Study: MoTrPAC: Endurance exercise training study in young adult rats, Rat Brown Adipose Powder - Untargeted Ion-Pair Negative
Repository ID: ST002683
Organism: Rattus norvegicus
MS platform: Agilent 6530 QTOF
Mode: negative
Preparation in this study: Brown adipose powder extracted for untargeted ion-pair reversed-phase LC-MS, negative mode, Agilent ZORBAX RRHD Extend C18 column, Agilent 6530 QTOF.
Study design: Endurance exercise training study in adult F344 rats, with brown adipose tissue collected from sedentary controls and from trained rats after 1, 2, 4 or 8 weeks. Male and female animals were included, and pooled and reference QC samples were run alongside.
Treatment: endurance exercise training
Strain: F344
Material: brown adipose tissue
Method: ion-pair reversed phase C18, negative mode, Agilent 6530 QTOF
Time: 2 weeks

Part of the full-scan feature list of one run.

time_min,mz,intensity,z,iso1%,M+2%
5.72,481.947,5.0e3,1,32,-
5.72,302.066,4.3e3,-,-,-
5.72,525.044,3.9e3,1,31,-
5.72,593.031,3.9e3,1,34,-
5.72,669.017,3.9e3,-,-,-
5.72,575.018,3.6e3,1,29,-
5.72,521.046,3.4e3,-,-,-
5.72,370.954,3.3e3,-,-,-
5.72,589.106,3.2e3,-,-,-
5.72,85.030,2.3e3,-,-,-
5.72,312.095,2.2e3,-,-,-
5.73,382.031,8.8e3,1,25,36
5.73,475.010,4.1e3,1,33,-
5.73,521.962,3.0e3,-,-,-
5.73,434.987,2.8e3,-,-,-
5.73,189.005,2.3e3,-,-,-
5.75,115.921,4.3e3,-,-,-
5.75,399.028,3.9e3,-,-,-
5.75,509.966,2.8e3,-,-,-
5.75,352.981,2.4e3,-,-,-
5.77,471.106,2.8e3,-,-,-
5.77,531.124,2.3e3,-,-,-
5.80,365.920,4.5e3,1,27,45
5.80,263.994,3.3e3,-,-,-
5.80,343.091,2.6e3,-,-,-
5.83,310.072,2.9e3,-,-,-
5.85,234.977,5.1e3,-,-,-
5.85,103.921,2.9e3,-,-,-
5.85,391.969,2.5e3,-,-,-
5.85,321.964,2.4e3,-,-,-
5.85,236.972,2.4e3,-,-,-
5.87,119.036,3.4e3,-,-,-
5.87,228.947,3.3e3,-,-,-
5.88,102.977,8.6e3,-,-,-
5.88,500.127,4.0e3,-,-,-
5.90,554.149,9.7e3,-,-,-
5.90,437.071,8.4e3,1,16,-
5.90,185.014,5.2e3,-,-,-
5.90,455.081,4.6e3,-,-,-
5.90,591.178,3.5e3,-,-,-
5.92,209.032,1.1e4,1,11,-
5.92,447.959,1.1e4,-,-,-
5.92,419.965,6.3e3,-,-,-
5.92,483.982,4.6e3,-,-,-
5.92,401.059,4.1e3,1,23,-
5.92,689.155,3.3e3,-,-,-
5.92,383.048,2.9e3,-,-,-
5.92,419.068,2.7e3,-,-,-
5.93,147.031,1.2e4,-,-,-
5.93,343.022,1.2e4,-,-,-
5.93,87.010,9.4e3,-,-,-
5.93,129.021,9.4e3,-,-,-
5.93,163.026,9.2e3,-,-,-
5.93,316.036,8.5e3,-,-,-
5.93,790.656,6.2e3,-,-,-
5.93,759.727,5.9e3,-,-,-
5.93,302.057,4.9e3,-,-,-
5.93,857.702,3.7e3,-,-,-
5.93,406.078,3.2e3,-,-,-
5.93,103.005,3.1e3,-,-,-
5.93,396.003,2.9e3,-,-,-
5.93,378.110,2.6e3,-,-,-
5.95,888.633,1.0e4,1,8,-
5.95,680.046,7.6e3,1,20,-
5.95,446.821,6.6e3,-,-,-
5.95,586.856,6.3e3,-,-,-
5.95,101.026,5.5e3,-,-,-
5.95,737.745,4.7e3,-,-,-
5.95,285.024,4.1e3,-,-,-
5.95,642.776,3.2e3,-,-,-
5.95,722.991,2.9e3,-,-,-
5.95,288.998,2.5e3,-,-,-
5.95,414.861,2.4e3,-,-,-
5.97,488.879,1.2e4,-,-,-
5.97,618.163,7.7e3,1,15,-
5.97,428.850,7.6e3,-,-,-
5.97,716.142,5.1e3,-,-,-
5.97,544.798,4.4e3,-,-,-
5.97,448.818,2.9e3,-,-,-
5.97,608.840,2.5e3,-,-,-
5.98,216.929,1.1e4,-,-,-
5.98,510.861,6.5e3,-,-,-
5.98,860.708,3.7e3,-,-,-
5.98,198.920,3.4e3,-,-,-
5.98,1017.970,3.3e3,-,-,-
5.98,800.003,3.1e3,1,17,-
5.98,836.100,2.6e3,-,-,-
6.00,842.737,8.1e3,-,-,-
6.00,728.795,5.8e3,-,-,-
6.00,762.733,4.6e3,-,-,-
6.00,330.872,2.4e3,-,-,-
6.00,320.827,2.3e3,-,-,-
6.00,980.667,2.3e3,-,-,-
6.02,744.761,1.2e4,-,-,-
6.02,646.784,7.3e3,-,-,-
6.02,388.065,4.4e3,-,-,-
6.02,962.695,3.7e3,-,-,-
6.02,848.752,3.2e3,-,-,-
6.02,882.692,3.1e3,-,-,-
6.03,434.865,7.0e3,-,-,-
6.03,750.777,6.3e3,-,-,-
6.03,864.719,5.8e3,-,-,-
6.03,652.800,5.5e3,-,-,-
6.03,766.743,3.2e3,-,-,-
6.03,554.823,3.0e3,-,-,-
6.03,290.088,2.6e3,-,-,-
6.05,456.011,1.0e4,1,37,59
6.05,132.901,9.4e3,-,-,-
6.05,137.892,6.9e3,-,-,-
6.05,336.888,3.8e3,-,-,-
6.07,548.808,3.3e3,-,-,-
6.08,611.145,4.3e3,1,32,-
6.08,155.866,2.7e3,-,-,-
6.12,72.944,5.7e3,-,-,-
6.13,399.949,1.0e4,1,32,71
6.17,70.947,9.1e3,-,-,-
6.17,356.099,2.6e3,-,-,-
6.18,153.869,4.2e3,-,-,-
6.18,402.947,2.6e3,-,-,-
6.18,270.797,2.3e3,-,-,-
6.20,378.981,7.9e3,-,-,-
6.20,476.959,5.3e3,-,-,-
6.20,436.943,3.8e3,1,40,67
6.22,736.987,4.2e3,-,-,-
6.22,758.969,3.8e3,-,-,-
6.22,752.952,3.5e3,-,-,-
6.23,99.926,4.4e3,-,-,-
6.23,1012.982,2.9e3,-,-,-
6.23,1018.998,2.7e3,-,-,-
6.25,1175.034,5.9e3,-,-,-
6.27,592.976,4.4e3,1,24,51
6.28,1077.060,1.3e4,1,24,14
6.28,78.960,1.0e4,-,-,-
6.28,199.002,6.1e3,-,-,-
6.28,654.977,5.5e3,1,28,13
6.28,525.072,4.3e3,-,-,-
6.28,1191.108,3.2e3,1,36,-
6.28,1180.119,2.9e3,2,72,-
6.28,318.979,2.8e3,-,-,-
6.28,1095.032,2.5e3,1,48,68
6.28,610.949,2.3e3,-,-,-
6.30,921.023,1.0e4,1,25,10
6.30,915.006,8.3e3,1,18,9
6.30,316.982,6.3e3,-,-,-
6.30,899.041,6.0e3,1,28,13
6.30,1099.042,5.5e3,1,33,-
6.30,557.004,4.9e3,-,-,-
6.30,341.025,4.8e3,-,-,-
6.30,1181.053,4.7e3,1,35,19
6.30,936.988,4.2e3,1,29,-
6.30,660.993,4.2e3,-,-,-
6.30,1197.017,4.0e3,1,30,-
6.30,281.005,3.3e3,-,-,-
6.30,835.002,3.1e3,-,-,-
6.30,598.993,3.1e3,-,-,-
6.30,1105.056,3.1e3,1,28,-
6.30,160.963,3.0e3,-,-,-
6.30,138.981,3.0e3,-,-,-
6.30,943.004,2.6e3,1,32,-
6.30,217.004,2.5e3,-,-,-
6.30,1034.964,2.3e3,1,34,-
6.32,699.130,2.4e3,-,-,-
6.33,247.014,3.1e3,-,-,-
6.38,359.950,3.3e3,-,-,-
6.38,900.989,2.5e3,1,35,-
6.40,647.030,3.4e3,1,29,-
6.43,307.035,1.3e4,1,9,-
6.43,128.035,4.9e3,-,-,-
6.43,406.317,2.8e3,1,34,-
6.45,419.048,7.5e3,-,-,-
6.45,477.033,4.3e3,1,20,-
6.45,325.007,3.5e3,-,-,-
6.47,277.024,6.9e3,-,-,-
6.47,483.049,6.5e3,-,-,-
6.47,313.052,5.6e3,-,-,-
6.47,389.038,5.1e3,-,-,-
6.47,314.980,3.6e3,-,-,-
6.47,346.990,3.5e3,-,-,-
6.47,499.015,2.7e3,-,-,-
6.47,437.021,2.6e3,-,-,-
6.47,531.063,2.5e3,-,-,-
6.48,359.027,5.5e3,-,-,-
6.48,426.995,4.1e3,-,-,-
6.50,247.014,9.2e3,-,-,-
6.50,329.017,5.8e3,-,-,-
6.50,111.020,3.4e3,-,-,-
6.50,611.144,3.4e3,-,-,-
6.50,428.994,3.2e3,-,-,-
6.50,336.963,3.2e3,-,-,-
6.50,444.962,2.9e3,-,-,-
6.50,324.087,2.8e3,-,-,-
6.50,320.996,2.5e3,-,-,-
6.50,441.029,2.3e3,-,-,-
6.52,234.976,8.4e3,-,-,-
6.52,171.028,5.3e3,-,-,-
6.52,204.965,5.0e3,-,-,-
6.52,287.052,4.5e3,-,-,-
6.52,286.969,4.1e3,-,-,-
6.52,411.020,4.0e3,-,-,-
6.52,398.981,3.9e3,-,-,-
